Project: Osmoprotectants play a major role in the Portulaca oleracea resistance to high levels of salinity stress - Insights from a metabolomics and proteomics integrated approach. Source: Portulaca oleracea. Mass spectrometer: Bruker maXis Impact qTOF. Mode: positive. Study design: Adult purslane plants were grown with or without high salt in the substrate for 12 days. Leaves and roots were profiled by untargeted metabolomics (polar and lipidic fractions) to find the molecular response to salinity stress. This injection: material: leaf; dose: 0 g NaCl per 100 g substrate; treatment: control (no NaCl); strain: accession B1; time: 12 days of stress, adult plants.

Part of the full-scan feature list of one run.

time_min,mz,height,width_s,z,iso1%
6.71,300.896,1.4e3,21,-,-
6.71,1029.744,9.4e2,10,-,-
6.71,371.229,8.4e2,26,-,-
6.72,468.390,1.3e3,11,-,-
6.72,952.360,9.1e2,38,-,-
6.72,925.665,8.7e2,10,-,-
6.72,897.644,8.7e2,7,-,-
6.72,954.687,8.2e2,5,-,-
6.74,444.421,1.6e3,13,-,-
6.74,409.383,1.2e3,13,-,-
6.74,465.351,1.2e3,13,-,-
6.74,960.523,1.1e3,9,-,-
6.74,433.332,1.1e3,20,-,-
6.74,684.205,8.9e2,5,-,-
6.75,297.879,1.0e3,13,-,-
6.75,832.242,1.0e3,9,-,-
6.75,295.299,8.2e2,6,-,-
6.76,842.665,1.6e3,13,-,-
6.76,486.306,1.4e3,15,-,-
6.76,449.375,1.1e3,12,-,-
6.76,913.331,8.5e2,7,3,150
6.77,397.274,8.2e2,6,-,-
6.77,467.387,8.1e2,10,-,-
6.78,345.135,1.1e3,23,-,-
6.79,777.898,1.0e3,10,-,-
6.79,297.243,1.0e3,15,-,-
6.79,662.150,8.8e2,9,-,-
6.79,776.822,8.6e2,4,-,-
6.79,322.916,8.2e2,4,-,-
6.79,809.581,1.1e3,47,-,-
6.79,550.629,8.6e2,14,-,-
6.81,1010.400,1.2e3,8,-,-
6.81,839.102,1.1e3,32,-,-
6.81,430.913,1.0e3,31,3,66
6.82,780.558,1.4e3,25,-,-
6.82,816.595,9.1e2,5,-,-
6.82,315.157,8.8e2,41,-,-
6.83,991.054,9.4e2,16,-,-
6.83,810.081,9.4e2,15,-,-
6.83,855.292,8.3e2,6,-,-
6.84,797.247,9.8e2,11,-,-
6.84,642.802,8.5e2,8,-,-
6.84,684.205,8.0e2,5,-,-
6.84,954.685,8.8e2,21,2,104
6.86,758.222,1.2e3,48,-,-
6.86,300.930,1.2e3,4,-,-
6.86,1012.727,8.2e2,7,-,-
6.87,874.647,1.1e3,12,-,-
6.87,362.865,8.5e2,8,-,-
6.87,623.454,8.2e2,7,-,-
6.88,1070.767,8.2e2,3,2,96
6.89,894.317,1.1e3,34,-,-
6.89,991.386,8.4e2,5,-,-
6.89,1048.770,8.3e2,4,-,-
6.90,875.652,8.3e2,4,-,-
6.91,1051.726,1.3e3,13,-,-
6.91,878.818,1.2e3,107,-,-
6.91,739.205,1.1e3,11,-,-
6.91,1036.751,9.5e2,12,-,-
6.93,1049.427,8.8e2,6,-,-
6.94,1052.731,1.1e3,9,1,73
6.94,781.060,1.1e3,11,-,-
6.94,838.600,1.0e3,6,-,-
6.94,526.431,8.9e2,3,-,-
6.94,933.347,8.3e2,5,-,-
6.94,297.243,1.2e3,58,-,-
6.94,817.263,9.8e2,12,-,-
6.94,983.706,8.8e2,22,-,-
6.95,722.516,1.1e3,7,-,-
6.95,306.895,8.9e2,32,-,-
6.95,739.875,8.3e2,4,-,-
6.97,700.554,1.1e3,17,-,-
6.97,433.333,1.0e3,20,-,-
6.97,984.206,1.0e3,26,-,-
6.97,531.853,8.6e2,10,-,-
6.97,383.369,8.2e2,4,-,-
6.98,297.878,1.4e3,4,-,-
6.98,388.255,1.3e3,27,-,-
6.99,379.015,1.0e3,3,-,-
6.99,926.165,1.1e3,34,-,-
6.99,1030.794,9.8e2,8,-,-
6.99,751.536,8.4e2,11,-,-
7.00,1052.777,1.8e3,11,-,-
7.00,1035.749,1.1e3,12,-,-
7.00,1041.746,9.3e2,32,-,-
7.01,784.586,8.3e2,3,-,-
7.02,587.359,1.5e3,96,-,-
7.02,700.844,9.8e2,4,-,-
7.02,468.390,8.8e2,24,-,-
7.02,371.102,8.8e2,10,-,-
7.02,781.061,8.3e2,2,-,-
7.03,681.494,1.4e3,133,-,-
7.03,482.406,1.1e3,169,-,-
7.03,558.249,1.1e3,7,-,-
7.03,397.272,1.0e3,48,-,-
7.04,300.896,1.3e3,106,-,-
7.04,875.648,9.9e2,5,-,-
7.04,719.857,1.3e3,43,-,-
7.04,438.380,1.2e3,61,-,-
7.04,550.628,8.5e2,6,-,-
